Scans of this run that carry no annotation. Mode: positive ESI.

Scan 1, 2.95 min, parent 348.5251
[
93.067 Th / 800
110.068 Th / 771
129.102 Th / 643
140.968 Th / 1000
155.048 Th / 700
162.092 Th / 786
162.917 Th / 814
167.114 Th / 614
168.106 Th / 857
169.000 Th / 814
175.037 Th / 628
180.948 Th / 729
192.924 Th / 872
213.093 Th / 700
220.149 Th / 743
231.058 Th / 986
235.075 Th / 829
247.198 Th / 757
260.922 Th / 729
260.951 Th / 714
279.075 Th / 771
287.165 Th / 857
290.148 Th / 857
290.225 Th / 671
295.165 Th / 714
302.951 Th / 771
306.679 Th / 729
327.078 Th / 900
]

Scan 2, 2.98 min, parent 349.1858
[
124.074 Th / 54
129.108 Th / 69
140.089 Th / 59
144.961 Th / 49
171.110 Th / 52
177.002 Th / 63
178.881 Th / 47
194.930 Th / 43
196.146 Th / 65
213.066 Th / 50
217.097 Th / 63
218.934 Th / 47
219.063 Th / 44
220.905 Th / 51
220.949 Th / 61
225.057 Th / 51
255.925 Th / 48
256.874 Th / 56
256.900 Th / 48
267.040 Th / 51
279.155 Th / 48
282.898 Th / 48
295.207 Th / 52
296.895 Th / 49
304.897 Th / 44
320.168 Th / 56
334.120 Th / 45
349.182 Th / 1000
]

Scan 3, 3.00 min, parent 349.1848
[
101.947 Th / 92
104.105 Th / 83
111.085 Th / 94
120.078 Th / 79
120.981 Th / 83
123.078 Th / 118
141.055 Th / 81
158.094 Th / 109
159.073 Th / 110
164.090 Th / 87
166.960 Th / 83
168.068 Th / 99
189.030 Th / 120
197.076 Th / 81
205.161 Th / 134
216.920 Th / 85
248.965 Th / 114
250.037 Th / 120
251.150 Th / 87
260.964 Th / 92
271.012 Th / 107
271.058 Th / 114
278.926 Th / 138
297.156 Th / 94
305.074 Th / 127
325.077 Th / 87
328.217 Th / 81
349.182 Th / 1000
]

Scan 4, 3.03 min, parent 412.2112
[
109.071 Th / 77
125.000 Th / 115
139.075 Th / 80
157.097 Th / 94
165.073 Th / 85
175.109 Th / 92
184.072 Th / 1000
185.059 Th / 89
185.078 Th / 92
186.073 Th / 87
189.084 Th / 83
194.026 Th / 89
198.027 Th / 79
203.026 Th / 108
205.983 Th / 91
211.136 Th / 142
217.050 Th / 84
218.084 Th / 99
219.149 Th / 88
228.132 Th / 81
306.689 Th / 83
310.915 Th / 130
311.117 Th / 81
319.150 Th / 87
333.066 Th / 80
339.210 Th / 87
345.385 Th / 84
400.403 Th / 91
]

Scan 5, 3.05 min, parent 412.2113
[
98.987 Th / 137
115.081 Th / 121
124.999 Th / 235
127.983 Th / 147
128.107 Th / 131
132.075 Th / 121
135.079 Th / 106
167.086 Th / 106
184.071 Th / 1000
185.073 Th / 200
186.089 Th / 121
211.130 Th / 121
228.141 Th / 104
257.064 Th / 110
258.920 Th / 106
271.091 Th / 125
288.131 Th / 135
297.094 Th / 125
298.165 Th / 115
303.120 Th / 112
312.119 Th / 155
323.229 Th / 115
328.073 Th / 112
334.171 Th / 115
345.981 Th / 139
359.258 Th / 115
363.112 Th / 121
404.227 Th / 129
]

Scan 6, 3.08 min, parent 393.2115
[
103.023 Th / 67
116.071 Th / 66
120.081 Th / 62
128.040 Th / 68
141.067 Th / 64
161.078 Th / 77
167.081 Th / 81
168.077 Th / 76
185.048 Th / 85
221.983 Th / 66
228.140 Th / 68
229.920 Th / 80
241.069 Th / 114
244.122 Th / 69
244.894 Th / 61
247.107 Th / 106
249.088 Th / 64
250.923 Th / 72
252.141 Th / 66
258.155 Th / 61
263.097 Th / 77
287.085 Th / 63
294.145 Th / 75
318.671 Th / 69
321.235 Th / 71
331.060 Th / 72
358.199 Th / 76
393.208 Th / 1000
]

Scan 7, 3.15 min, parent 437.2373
[
110.070 Th / 71
131.080 Th / 65
132.070 Th / 78
144.100 Th / 82
167.022 Th / 90
178.948 Th / 72
190.030 Th / 67
197.084 Th / 68
197.123 Th / 73
213.049 Th / 72
242.037 Th / 67
266.936 Th / 86
283.170 Th / 69
295.142 Th / 76
296.104 Th / 77
303.034 Th / 65
304.692 Th / 82
310.918 Th / 89
321.267 Th / 77
331.118 Th / 72
341.254 Th / 136
379.180 Th / 78
380.215 Th / 65
397.049 Th / 68
419.192 Th / 87
423.718 Th / 65
427.722 Th / 83
437.234 Th / 1000
]

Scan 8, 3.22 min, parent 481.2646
[
120.078 Th / 100
144.121 Th / 87
171.147 Th / 112
181.988 Th / 92
188.024 Th / 99
204.043 Th / 84
210.094 Th / 82
214.114 Th / 92
229.087 Th / 99
234.078 Th / 82
273.150 Th / 100
274.127 Th / 86
278.013 Th / 99
283.150 Th / 84
296.069 Th / 97
309.148 Th / 90
322.988 Th / 90
327.093 Th / 84
345.888 Th / 94
356.938 Th / 87
361.014 Th / 89
378.455 Th / 105
383.938 Th / 100
460.262 Th / 86
475.136 Th / 86
479.200 Th / 132
479.318 Th / 87
481.257 Th / 1000
]

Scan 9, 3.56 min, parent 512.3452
[
96.045 Th / 177
116.071 Th / 339
125.058 Th / 164
127.037 Th / 161
129.100 Th / 146
143.118 Th / 849
161.088 Th / 138
171.113 Th / 1000
185.162 Th / 143
185.181 Th / 167
199.177 Th / 262
202.061 Th / 140
214.152 Th / 140
239.173 Th / 146
264.015 Th / 190
266.188 Th / 161
267.116 Th / 148
284.198 Th / 444
285.193 Th / 270
297.246 Th / 151
337.904 Th / 148
342.993 Th / 172
377.968 Th / 140
378.018 Th / 143
380.468 Th / 153
415.967 Th / 151
460.262 Th / 175
498.259 Th / 206
]

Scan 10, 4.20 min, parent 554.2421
[
95.084 Th / 149
131.082 Th / 152
137.059 Th / 254
137.134 Th / 154
139.077 Th / 149
140.013 Th / 163
149.131 Th / 161
151.072 Th / 135
167.104 Th / 171
187.149 Th / 130
214.172 Th / 142
231.172 Th / 208
242.037 Th / 135
249.187 Th / 318
277.179 Th / 1000
278.187 Th / 407
325.052 Th / 168
351.213 Th / 263
352.224 Th / 386
364.218 Th / 163
369.226 Th / 292
370.234 Th / 163
413.762 Th / 180
427.369 Th / 135
432.188 Th / 163
438.495 Th / 135
454.453 Th / 135
513.523 Th / 156
]

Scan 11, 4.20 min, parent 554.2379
[
130.106 Th / 115
137.060 Th / 321
163.115 Th / 104
163.151 Th / 115
179.107 Th / 110
193.117 Th / 114
203.178 Th / 233
204.145 Th / 106
249.184 Th / 307
277.180 Th / 1000
278.183 Th / 141
301.114 Th / 112
350.050 Th / 106
351.221 Th / 319
352.217 Th / 141
361.207 Th / 110
369.218 Th / 104
369.249 Th / 112
370.255 Th / 153
371.181 Th / 102
371.925 Th / 123
376.885 Th / 108
395.896 Th / 127
414.280 Th / 129
463.037 Th / 129
471.050 Th / 108
480.705 Th / 121
516.250 Th / 108
]

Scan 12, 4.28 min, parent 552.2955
[
95.086 Th / 161
107.968 Th / 164
127.033 Th / 175
151.111 Th / 167
184.074 Th / 1000
184.102 Th / 169
185.078 Th / 181
202.062 Th / 161
277.183 Th / 381
293.146 Th / 175
295.183 Th / 175
297.922 Th / 189
320.094 Th / 136
335.216 Th / 155
338.947 Th / 153
351.212 Th / 240
382.216 Th / 158
387.142 Th / 141
393.322 Th / 215
404.239 Th / 181
416.970 Th / 169
431.410 Th / 186
436.908 Th / 155
441.208 Th / 155
448.010 Th / 192
467.291 Th / 141
485.780 Th / 155
498.494 Th / 144
]

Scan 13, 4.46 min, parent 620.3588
[
129.103 Th / 335
161.129 Th / 190
184.072 Th / 1000
185.075 Th / 165
197.121 Th / 139
203.143 Th / 135
215.138 Th / 171
235.176 Th / 232
247.092 Th / 174
264.954 Th / 148
267.958 Th / 174
281.185 Th / 158
311.199 Th / 155
316.052 Th / 161
332.072 Th / 152
352.909 Th / 248
399.254 Th / 145
413.107 Th / 165
419.287 Th / 190
425.204 Th / 155
434.840 Th / 161
443.091 Th / 184
459.815 Th / 161
474.113 Th / 139
499.215 Th / 155
505.147 Th / 165
511.284 Th / 165
520.120 Th / 190
]

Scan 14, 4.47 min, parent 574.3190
[
114.883 Th / 138
184.073 Th / 1000
185.075 Th / 112
212.890 Th / 130
219.082 Th / 115
225.057 Th / 110
234.073 Th / 166
267.099 Th / 122
280.138 Th / 99
297.002 Th / 130
299.139 Th / 176
300.925 Th / 110
306.147 Th / 130
323.103 Th / 151
328.856 Th / 145
335.209 Th / 143
348.875 Th / 117
391.041 Th / 148
427.180 Th / 102
429.004 Th / 168
444.819 Th / 117
472.170 Th / 140
483.095 Th / 148
485.123 Th / 110
488.851 Th / 176
515.279 Th / 138
538.297 Th / 143
553.298 Th / 105
]

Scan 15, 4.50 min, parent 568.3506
[
104.106 Th / 576
106.112 Th / 123
132.101 Th / 331
152.079 Th / 110
178.042 Th / 119
285.057 Th / 119
306.152 Th / 204
329.133 Th / 110
337.092 Th / 125
338.844 Th / 125
349.231 Th / 125
361.205 Th / 141
361.241 Th / 108
380.200 Th / 110
390.209 Th / 110
408.890 Th / 119
452.969 Th / 118
465.894 Th / 146
481.303 Th / 116
515.224 Th / 135
532.326 Th / 308
548.803 Th / 129
550.127 Th / 110
550.340 Th / 1000
551.338 Th / 486
552.341 Th / 206
552.670 Th / 112
568.344 Th / 846
]

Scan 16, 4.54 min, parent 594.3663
[
104.106 Th / 210
105.104 Th / 133
132.100 Th / 358
155.081 Th / 122
167.045 Th / 133
169.068 Th / 105
171.113 Th / 131
184.075 Th / 109
217.940 Th / 116
305.134 Th / 109
309.166 Th / 109
317.206 Th / 135
318.942 Th / 114
342.223 Th / 137
353.986 Th / 112
383.845 Th / 105
386.215 Th / 116
390.915 Th / 120
467.003 Th / 112
475.179 Th / 124
479.074 Th / 120
491.812 Th / 109
518.341 Th / 109
558.343 Th / 133
559.345 Th / 279
576.351 Th / 1000
577.356 Th / 307
592.315 Th / 107
]

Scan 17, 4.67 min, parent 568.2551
[
104.103 Th / 126
107.966 Th / 124
129.051 Th / 139
137.057 Th / 235
179.103 Th / 126
231.179 Th / 120
240.927 Th / 126
249.184 Th / 218
250.194 Th / 126
251.201 Th / 177
273.130 Th / 124
277.180 Th / 1000
278.183 Th / 231
293.122 Th / 133
351.214 Th / 503
352.210 Th / 301
364.213 Th / 200
383.241 Th / 333
408.846 Th / 124
428.872 Th / 137
435.899 Th / 133
504.248 Th / 237
505.285 Th / 163
552.343 Th / 144
563.989 Th / 126
565.270 Th / 205
566.274 Th / 183
566.341 Th / 155
]

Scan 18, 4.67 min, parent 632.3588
[
107.970 Th / 102
139.075 Th / 139
143.113 Th / 100
151.116 Th / 117
161.134 Th / 117
184.073 Th / 1000
184.853 Th / 135
185.074 Th / 168
239.053 Th / 149
331.873 Th / 102
351.194 Th / 155
363.181 Th / 145
367.208 Th / 127
385.234 Th / 106
409.160 Th / 137
422.188 Th / 133
455.107 Th / 102
471.262 Th / 104
482.317 Th / 112
488.294 Th / 168
489.287 Th / 110
504.257 Th / 170
504.777 Th / 102
511.311 Th / 110
534.257 Th / 121
539.237 Th / 106
543.144 Th / 115
548.263 Th / 104
]

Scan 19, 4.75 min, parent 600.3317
[
104.106 Th / 125
105.090 Th / 82
113.055 Th / 89
114.079 Th / 78
119.084 Th / 80
145.045 Th / 75
155.065 Th / 73
184.073 Th / 1000
185.070 Th / 160
219.075 Th / 78
275.051 Th / 66
309.123 Th / 92
334.076 Th / 76
361.233 Th / 73
369.955 Th / 67
381.850 Th / 81
391.126 Th / 73
392.091 Th / 75
397.953 Th / 67
404.223 Th / 80
427.965 Th / 70
467.247 Th / 82
492.880 Th / 90
516.932 Th / 72
564.301 Th / 133
565.296 Th / 95
566.311 Th / 109
584.347 Th / 80
]

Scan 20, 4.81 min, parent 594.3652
[
104.107 Th / 613
105.112 Th / 223
132.105 Th / 348
135.000 Th / 184
173.021 Th / 187
184.071 Th / 216
197.003 Th / 193
204.049 Th / 243
207.059 Th / 190
246.935 Th / 174
307.160 Th / 190
312.119 Th / 249
368.010 Th / 187
388.224 Th / 187
410.054 Th / 187
410.215 Th / 236
413.236 Th / 190
414.224 Th / 213
435.350 Th / 171
444.193 Th / 197
487.057 Th / 174
515.256 Th / 193
549.806 Th / 174
574.336 Th / 233
575.347 Th / 171
578.345 Th / 207
592.344 Th / 1000
594.367 Th / 489
]

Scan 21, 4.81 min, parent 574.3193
[
66.892 Th / 73
99.982 Th / 85
104.105 Th / 175
135.004 Th / 82
137.129 Th / 104
147.075 Th / 87
151.138 Th / 90
183.099 Th / 96
183.996 Th / 78
184.074 Th / 1000
187.084 Th / 93
213.038 Th / 194
245.196 Th / 84
247.067 Th / 76
249.110 Th / 73
253.176 Th / 73
308.917 Th / 84
317.022 Th / 96
336.077 Th / 106
347.156 Th / 76
365.144 Th / 71
368.162 Th / 89
368.923 Th / 89
432.258 Th / 93
437.004 Th / 82
476.260 Th / 73
516.182 Th / 73
528.595 Th / 95
]

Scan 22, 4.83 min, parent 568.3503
[
104.105 Th / 209
132.101 Th / 247
133.102 Th / 99
175.982 Th / 103
193.118 Th / 125
199.118 Th / 97
204.117 Th / 119
210.074 Th / 138
219.049 Th / 97
221.119 Th / 125
246.089 Th / 113
277.091 Th / 138
295.108 Th / 111
323.078 Th / 115
332.097 Th / 134
349.205 Th / 103
363.321 Th / 109
368.418 Th / 130
390.399 Th / 107
394.674 Th / 105
413.252 Th / 119
444.357 Th / 123
460.796 Th / 105
472.091 Th / 117
503.515 Th / 99
519.026 Th / 105
566.350 Th / 174
568.348 Th / 1000
]

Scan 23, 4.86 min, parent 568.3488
[
104.105 Th / 389
132.103 Th / 162
133.102 Th / 134
135.000 Th / 151
165.065 Th / 148
178.108 Th / 159
195.103 Th / 196
201.001 Th / 159
212.156 Th / 134
233.063 Th / 142
253.141 Th / 142
265.180 Th / 139
295.898 Th / 142
308.152 Th / 213
309.145 Th / 193
309.169 Th / 159
371.101 Th / 179
381.225 Th / 182
390.211 Th / 151
395.872 Th / 145
426.521 Th / 170
434.176 Th / 173
435.263 Th / 148
466.388 Th / 170
502.194 Th / 136
565.260 Th / 148
566.344 Th / 202
568.348 Th / 1000
]

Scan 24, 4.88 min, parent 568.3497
[
104.107 Th / 547
105.108 Th / 143
132.103 Th / 161
135.005 Th / 170
146.080 Th / 146
187.111 Th / 208
196.194 Th / 158
228.059 Th / 149
245.072 Th / 146
263.161 Th / 170
277.147 Th / 249
278.185 Th / 187
293.231 Th / 152
299.208 Th / 155
301.108 Th / 172
306.129 Th / 228
313.175 Th / 158
315.165 Th / 172
369.186 Th / 152
386.144 Th / 149
401.180 Th / 164
414.936 Th / 175
431.244 Th / 187
453.901 Th / 161
473.082 Th / 158
527.479 Th / 167
566.320 Th / 196
568.345 Th / 1000
]

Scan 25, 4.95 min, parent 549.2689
[
86.928 Th / 66
104.107 Th / 65
119.084 Th / 54
156.039 Th / 55
181.041 Th / 61
184.072 Th / 54
184.112 Th / 60
185.094 Th / 70
197.137 Th / 61
202.055 Th / 52
237.139 Th / 65
250.176 Th / 59
253.087 Th / 62
256.929 Th / 62
269.096 Th / 53
293.200 Th / 55
314.056 Th / 63
325.102 Th / 61
358.119 Th / 78
361.203 Th / 53
367.071 Th / 61
387.221 Th / 79
393.978 Th / 54
407.193 Th / 55
440.096 Th / 59
529.281 Th / 66
547.247 Th / 61
549.265 Th / 1000
]

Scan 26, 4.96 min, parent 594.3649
[
104.106 Th / 436
105.110 Th / 111
127.071 Th / 109
132.097 Th / 111
178.114 Th / 113
184.072 Th / 234
185.080 Th / 131
239.949 Th / 107
241.149 Th / 254
257.191 Th / 105
288.922 Th / 129
291.193 Th / 119
299.073 Th / 121
306.153 Th / 125
335.161 Th / 151
351.172 Th / 123
355.684 Th / 103
362.445 Th / 125
395.702 Th / 105
400.061 Th / 111
421.873 Th / 115
445.020 Th / 115
535.209 Th / 107
550.403 Th / 125
577.352 Th / 105
591.303 Th / 115
592.349 Th / 143
594.369 Th / 1000
]

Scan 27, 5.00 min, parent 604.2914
[
91.060 Th / 146
104.109 Th / 142
107.084 Th / 132
123.080 Th / 117
129.071 Th / 190
133.062 Th / 215
137.095 Th / 134
151.108 Th / 287
155.104 Th / 303
156.028 Th / 119
158.106 Th / 130
167.114 Th / 121
171.113 Th / 121
175.108 Th / 117
184.072 Th / 1000
185.077 Th / 266
189.126 Th / 125
233.159 Th / 132
309.218 Th / 119
345.140 Th / 119
345.245 Th / 354
346.245 Th / 213
401.264 Th / 180
402.045 Th / 136
402.275 Th / 153
403.271 Th / 151
419.275 Th / 197
502.969 Th / 123
]

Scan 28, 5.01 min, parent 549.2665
[
95.006 Th / 138
101.025 Th / 163
115.962 Th / 141
123.082 Th / 165
126.054 Th / 141
139.110 Th / 138
160.122 Th / 152
167.145 Th / 190
171.113 Th / 195
182.012 Th / 144
184.072 Th / 165
197.140 Th / 141
227.103 Th / 165
237.145 Th / 138
251.121 Th / 138
276.131 Th / 182
287.081 Th / 141
292.971 Th / 182
322.166 Th / 138
373.119 Th / 171
389.221 Th / 276
400.207 Th / 144
442.179 Th / 141
457.154 Th / 141
479.548 Th / 165
534.513 Th / 173
547.253 Th / 249
549.265 Th / 1000
]

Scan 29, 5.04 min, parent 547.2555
[
118.074 Th / 113
156.041 Th / 169
175.154 Th / 117
190.129 Th / 110
203.058 Th / 108
227.065 Th / 104
245.100 Th / 134
259.090 Th / 106
273.120 Th / 108
274.919 Th / 106
293.067 Th / 115
313.175 Th / 108
314.063 Th / 104
317.905 Th / 104
321.039 Th / 162
359.140 Th / 143
369.118 Th / 104
370.143 Th / 108
385.206 Th / 134
386.211 Th / 110
388.204 Th / 115
405.292 Th / 188
415.180 Th / 145
439.151 Th / 160
451.995 Th / 106
469.199 Th / 106
489.229 Th / 113
547.253 Th / 1000
]

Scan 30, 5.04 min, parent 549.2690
[
104.107 Th / 65
115.956 Th / 59
125.060 Th / 55
135.047 Th / 70
141.053 Th / 58
173.126 Th / 62
184.076 Th / 118
205.116 Th / 59
225.072 Th / 56
269.015 Th / 56
275.071 Th / 59
293.043 Th / 58
311.067 Th / 118
350.184 Th / 59
351.246 Th / 75
358.125 Th / 94
359.128 Th / 66
360.139 Th / 109
387.107 Th / 55
389.099 Th / 71
398.860 Th / 58
440.158 Th / 58
469.858 Th / 64
489.256 Th / 61
531.268 Th / 62
534.332 Th / 84
547.251 Th / 280
549.268 Th / 1000
]

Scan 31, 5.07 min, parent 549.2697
[
107.963 Th / 70
132.100 Th / 69
169.090 Th / 68
184.072 Th / 89
219.067 Th / 72
234.947 Th / 64
243.100 Th / 69
259.078 Th / 83
270.977 Th / 63
297.180 Th / 64
308.117 Th / 63
311.065 Th / 72
331.100 Th / 70
337.256 Th / 72
349.246 Th / 70
358.139 Th / 82
359.135 Th / 176
377.237 Th / 67
377.898 Th / 77
380.052 Th / 89
387.213 Th / 68
405.168 Th / 64
451.995 Th / 79
534.354 Th / 70
535.343 Th / 67
546.316 Th / 82
547.248 Th / 124
549.265 Th / 1000
]

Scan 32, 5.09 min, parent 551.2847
[
104.107 Th / 112
115.958 Th / 47
141.068 Th / 54
145.050 Th / 52
151.116 Th / 56
158.971 Th / 47
165.053 Th / 63
184.071 Th / 70
185.043 Th / 91
223.981 Th / 53
235.066 Th / 42
259.081 Th / 47
280.121 Th / 49
288.936 Th / 53
295.153 Th / 46
313.182 Th / 53
339.178 Th / 42
345.145 Th / 42
370.040 Th / 43
374.021 Th / 48
386.473 Th / 44
432.287 Th / 44
441.518 Th / 47
459.336 Th / 50
534.361 Th / 66
548.266 Th / 94
549.268 Th / 614
551.279 Th / 1000
]

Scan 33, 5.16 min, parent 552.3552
[
104.106 Th / 658
132.100 Th / 424
133.104 Th / 131
174.073 Th / 42
178.108 Th / 91
184.073 Th / 144
195.103 Th / 72
202.064 Th / 52
234.152 Th / 46
243.017 Th / 39
248.869 Th / 39
281.909 Th / 43
285.029 Th / 41
316.927 Th / 43
358.139 Th / 48
362.203 Th / 48
392.432 Th / 41
393.288 Th / 51
407.074 Th / 42
436.872 Th / 45
441.033 Th / 50
493.040 Th / 45
495.186 Th / 48
534.343 Th / 681
535.343 Th / 206
536.351 Th / 49
549.259 Th / 47
552.350 Th / 1000
]

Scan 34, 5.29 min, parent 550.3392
[
97.031 Th / 195
104.106 Th / 340
105.107 Th / 310
110.096 Th / 136
132.101 Th / 246
199.144 Th / 147
200.953 Th / 163
209.115 Th / 139
210.091 Th / 144
249.114 Th / 142
271.088 Th / 144
277.038 Th / 131
291.907 Th / 144
306.161 Th / 171
331.047 Th / 147
340.907 Th / 174
379.196 Th / 166
389.461 Th / 155
398.014 Th / 152
414.880 Th / 139
445.184 Th / 131
473.247 Th / 168
488.191 Th / 128
518.723 Th / 136
534.348 Th / 155
548.291 Th / 136
548.342 Th / 155
550.333 Th / 1000
]

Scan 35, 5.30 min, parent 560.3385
[
104.112 Th / 267
120.079 Th / 191
123.120 Th / 158
124.996 Th / 150
135.074 Th / 152
136.973 Th / 161
144.076 Th / 188
150.056 Th / 161
157.102 Th / 176
175.112 Th / 182
184.074 Th / 1000
186.087 Th / 194
210.244 Th / 161
223.082 Th / 170
241.150 Th / 141
273.891 Th / 197
285.076 Th / 138
309.208 Th / 135
317.150 Th / 150
324.884 Th / 147
329.022 Th / 164
337.030 Th / 197
337.981 Th / 144
361.038 Th / 144
365.263 Th / 173
422.213 Th / 144
461.245 Th / 161
481.146 Th / 147
]

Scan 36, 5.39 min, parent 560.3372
[
104.109 Th / 131
105.112 Th / 142
124.998 Th / 123
145.098 Th / 121
183.902 Th / 156
184.041 Th / 185
184.072 Th / 1000
184.794 Th / 137
234.993 Th / 147
262.072 Th / 139
273.150 Th / 134
311.072 Th / 201
324.894 Th / 126
329.936 Th / 123
332.845 Th / 131
349.016 Th / 121
370.936 Th / 126
381.085 Th / 228
403.016 Th / 115
412.803 Th / 118
414.998 Th / 156
426.131 Th / 118
427.216 Th / 121
447.278 Th / 118
451.479 Th / 142
490.917 Th / 182
493.787 Th / 121
503.202 Th / 158
]

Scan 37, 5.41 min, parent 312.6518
[
105.000 Th / 227
105.070 Th / 224
107.049 Th / 235
107.086 Th / 227
123.080 Th / 302
125.001 Th / 271
136.968 Th / 247
142.069 Th / 235
145.062 Th / 286
157.060 Th / 247
159.044 Th / 263
161.172 Th / 239
162.947 Th / 376
167.092 Th / 227
173.092 Th / 227
174.933 Th / 243
180.953 Th / 404
184.071 Th / 1000
186.171 Th / 235
191.090 Th / 231
192.959 Th / 424
229.067 Th / 337
236.873 Th / 231
240.096 Th / 565
246.082 Th / 243
264.089 Th / 235
273.894 Th / 247
303.129 Th / 286
]

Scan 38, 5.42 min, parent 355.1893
[
97.027 Th / 188
98.976 Th / 177
101.006 Th / 136
105.069 Th / 367
110.016 Th / 144
117.021 Th / 130
119.012 Th / 130
125.007 Th / 138
126.030 Th / 138
131.002 Th / 1000
133.005 Th / 132
143.005 Th / 200
147.030 Th / 202
149.009 Th / 169
156.036 Th / 378
158.996 Th / 203
170.994 Th / 178
177.002 Th / 226
184.069 Th / 248
190.011 Th / 144
191.024 Th / 382
193.087 Th / 138
203.022 Th / 196
228.931 Th / 150
293.052 Th / 232
311.063 Th / 200
312.062 Th / 138
333.181 Th / 138
]

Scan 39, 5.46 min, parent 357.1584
[
105.069 Th / 127
131.002 Th / 102
133.099 Th / 124
147.030 Th / 274
149.012 Th / 135
156.035 Th / 551
158.995 Th / 105
173.014 Th / 137
176.034 Th / 95
177.018 Th / 96
182.040 Th / 94
191.025 Th / 143
191.044 Th / 124
195.104 Th / 152
219.018 Th / 119
219.051 Th / 157
228.058 Th / 355
233.035 Th / 111
237.063 Th / 228
276.127 Th / 1000
277.139 Th / 157
293.056 Th / 165
293.947 Th / 95
304.140 Th / 98
305.137 Th / 106
311.061 Th / 129
315.159 Th / 214
357.156 Th / 307
]

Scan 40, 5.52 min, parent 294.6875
[
96.088 Th / 150
117.955 Th / 163
119.091 Th / 174
123.078 Th / 184
124.085 Th / 134
125.002 Th / 313
125.019 Th / 153
125.959 Th / 147
136.008 Th / 134
137.099 Th / 163
145.991 Th / 147
179.142 Th / 434
180.146 Th / 134
184.073 Th / 1000
204.937 Th / 132
211.944 Th / 161
211.985 Th / 153
229.040 Th / 142
233.029 Th / 137
242.019 Th / 137
247.082 Th / 182
248.009 Th / 134
248.213 Th / 161
252.088 Th / 268
259.145 Th / 140
276.168 Th / 150
276.972 Th / 153
293.139 Th / 145
]

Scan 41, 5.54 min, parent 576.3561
[
104.107 Th / 345
111.081 Th / 158
123.083 Th / 187
132.100 Th / 332
147.126 Th / 180
149.037 Th / 187
158.960 Th / 174
163.019 Th / 155
178.110 Th / 206
184.073 Th / 424
205.037 Th / 187
207.031 Th / 168
207.074 Th / 155
233.157 Th / 177
241.113 Th / 146
257.076 Th / 174
257.143 Th / 158
291.112 Th / 152
294.197 Th / 149
312.120 Th / 174
330.113 Th / 190
338.933 Th / 165
377.002 Th / 165
396.895 Th / 174
463.248 Th / 158
560.333 Th / 275
561.370 Th / 304
576.354 Th / 1000
]

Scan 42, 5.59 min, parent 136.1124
[
93.075 Th / 181
105.055 Th / 141
106.068 Th / 129
107.068 Th / 131
120.078 Th / 139
120.097 Th / 171
121.087 Th / 1000
121.968 Th / 40
122.087 Th / 114
134.099 Th / 104
136.111 Th / 121
]

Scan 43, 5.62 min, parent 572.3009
[
91.053 Th / 217
106.051 Th / 184
119.085 Th / 191
121.103 Th / 145
129.053 Th / 186
130.072 Th / 145
131.083 Th / 224
133.096 Th / 151
145.099 Th / 259
155.010 Th / 261
171.121 Th / 193
173.020 Th / 346
177.164 Th / 235
183.117 Th / 171
185.133 Th / 182
201.166 Th / 156
215.175 Th / 368
229.199 Th / 164
263.165 Th / 154
313.250 Th / 287
315.259 Th / 147
321.246 Th / 252
331.259 Th / 208
345.105 Th / 145
387.289 Th / 1000
387.355 Th / 162
388.294 Th / 546
450.461 Th / 147
]

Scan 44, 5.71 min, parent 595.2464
[
98.974 Th / 179
131.002 Th / 177
149.129 Th / 179
158.996 Th / 200
174.020 Th / 177
187.028 Th / 188
191.027 Th / 244
200.029 Th / 191
211.084 Th / 185
215.102 Th / 174
219.046 Th / 229
227.017 Th / 179
255.035 Th / 203
259.068 Th / 232
261.112 Th / 179
275.044 Th / 312
293.055 Th / 1000
294.058 Th / 291
295.146 Th / 235
311.061 Th / 474
313.148 Th / 282
314.145 Th / 203
331.157 Th / 312
347.148 Th / 177
349.167 Th / 188
483.090 Th / 194
534.283 Th / 279
549.225 Th / 188
]

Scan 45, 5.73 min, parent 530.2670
[
54.924 Th / 267
133.102 Th / 272
135.107 Th / 261
147.109 Th / 306
150.122 Th / 278
171.118 Th / 278
185.045 Th / 311
211.151 Th / 278
211.204 Th / 656
215.178 Th / 272
219.137 Th / 294
235.118 Th / 328
275.117 Th / 1000
285.247 Th / 539
297.009 Th / 372
327.230 Th / 294
380.188 Th / 339
402.165 Th / 311
410.094 Th / 294
418.141 Th / 355
420.954 Th / 317
427.932 Th / 367
452.998 Th / 283
465.198 Th / 333
470.096 Th / 300
480.234 Th / 317
487.133 Th / 311
523.792 Th / 322
]

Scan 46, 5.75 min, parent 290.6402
[
104.108 Th / 435
110.972 Th / 222
118.001 Th / 211
123.083 Th / 193
124.997 Th / 652
130.998 Th / 253
132.112 Th / 174
151.011 Th / 219
162.947 Th / 364
166.063 Th / 248
180.953 Th / 193
181.026 Th / 567
184.072 Th / 1000
185.008 Th / 182
185.071 Th / 222
198.050 Th / 185
198.972 Th / 182
205.068 Th / 185
211.061 Th / 280
211.089 Th / 216
212.075 Th / 216
231.919 Th / 172
233.118 Th / 177
234.951 Th / 206
236.980 Th / 227
240.099 Th / 981
242.062 Th / 174
243.082 Th / 208
]

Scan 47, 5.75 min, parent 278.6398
[
91.054 Th / 183
99.986 Th / 183
104.109 Th / 330
107.084 Th / 254
112.992 Th / 352
118.919 Th / 174
125.002 Th / 542
125.999 Th / 199
131.000 Th / 180
136.931 Th / 202
158.041 Th / 217
162.943 Th / 284
168.078 Th / 177
170.037 Th / 193
179.074 Th / 196
180.951 Th / 171
181.026 Th / 477
182.050 Th / 199
184.073 Th / 1000
188.921 Th / 239
190.129 Th / 187
192.956 Th / 345
212.947 Th / 287
215.944 Th / 214
228.976 Th / 196
240.103 Th / 465
241.094 Th / 336
249.103 Th / 193
]

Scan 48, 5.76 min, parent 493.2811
[
103.056 Th / 204
105.070 Th / 451
107.966 Th / 180
113.062 Th / 174
127.044 Th / 177
133.098 Th / 253
145.048 Th / 183
145.099 Th / 174
161.136 Th / 177
162.146 Th / 204
165.094 Th / 195
177.130 Th / 207
179.068 Th / 177
184.074 Th / 1000
184.124 Th / 180
190.168 Th / 213
216.190 Th / 192
247.164 Th / 180
249.160 Th / 198
263.075 Th / 189
281.133 Th / 198
291.910 Th / 213
297.129 Th / 192
336.059 Th / 189
339.237 Th / 186
351.157 Th / 183
389.904 Th / 177
487.159 Th / 183
]

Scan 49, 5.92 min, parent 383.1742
[
130.997 Th / 87
133.101 Th / 71
137.050 Th / 82
147.029 Th / 100
147.113 Th / 72
155.026 Th / 83
156.034 Th / 301
160.006 Th / 73
175.036 Th / 77
175.117 Th / 71
177.003 Th / 92
183.039 Th / 76
200.999 Th / 82
219.050 Th / 148
221.115 Th / 203
228.055 Th / 265
229.057 Th / 82
237.064 Th / 139
238.066 Th / 76
246.951 Th / 74
261.031 Th / 92
293.049 Th / 85
302.071 Th / 89
302.145 Th / 1000
303.150 Th / 157
311.076 Th / 111
367.199 Th / 245
383.172 Th / 238
]

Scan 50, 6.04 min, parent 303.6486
[
104.109 Th / 282
105.070 Th / 488
112.990 Th / 569
124.072 Th / 354
124.998 Th / 512
151.043 Th / 335
154.942 Th / 292
155.001 Th / 302
159.117 Th / 555
166.065 Th / 292
169.086 Th / 287
180.956 Th / 287
183.047 Th / 321
183.112 Th / 302
184.071 Th / 823
191.060 Th / 349
191.173 Th / 311
197.093 Th / 306
212.237 Th / 1000
213.239 Th / 502
237.081 Th / 344
238.164 Th / 287
240.101 Th / 306
242.112 Th / 311
245.081 Th / 302
273.120 Th / 344
279.084 Th / 287
297.099 Th / 435
]

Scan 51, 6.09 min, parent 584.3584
[
104.105 Th / 74
105.076 Th / 73
138.100 Th / 72
184.074 Th / 133
185.032 Th / 76
185.126 Th / 83
203.134 Th / 72
209.117 Th / 114
234.127 Th / 69
280.230 Th / 80
282.905 Th / 74
294.941 Th / 96
314.913 Th / 79
325.242 Th / 72
329.166 Th / 82
333.066 Th / 76
335.132 Th / 74
345.189 Th / 89
357.228 Th / 73
359.904 Th / 91
426.258 Th / 80
427.060 Th / 89
481.256 Th / 76
482.259 Th / 105
494.291 Th / 79
525.280 Th / 1000
526.285 Th / 417
552.319 Th / 79
]

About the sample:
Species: Acropora yongei
Acquired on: maXis
Preparation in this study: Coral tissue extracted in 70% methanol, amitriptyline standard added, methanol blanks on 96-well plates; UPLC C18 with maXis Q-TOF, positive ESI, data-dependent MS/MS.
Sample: extract: 70% methanol; material: coral tissue extract; method: C18 UPLC, positive ESI, maXis Q-TOF
Project: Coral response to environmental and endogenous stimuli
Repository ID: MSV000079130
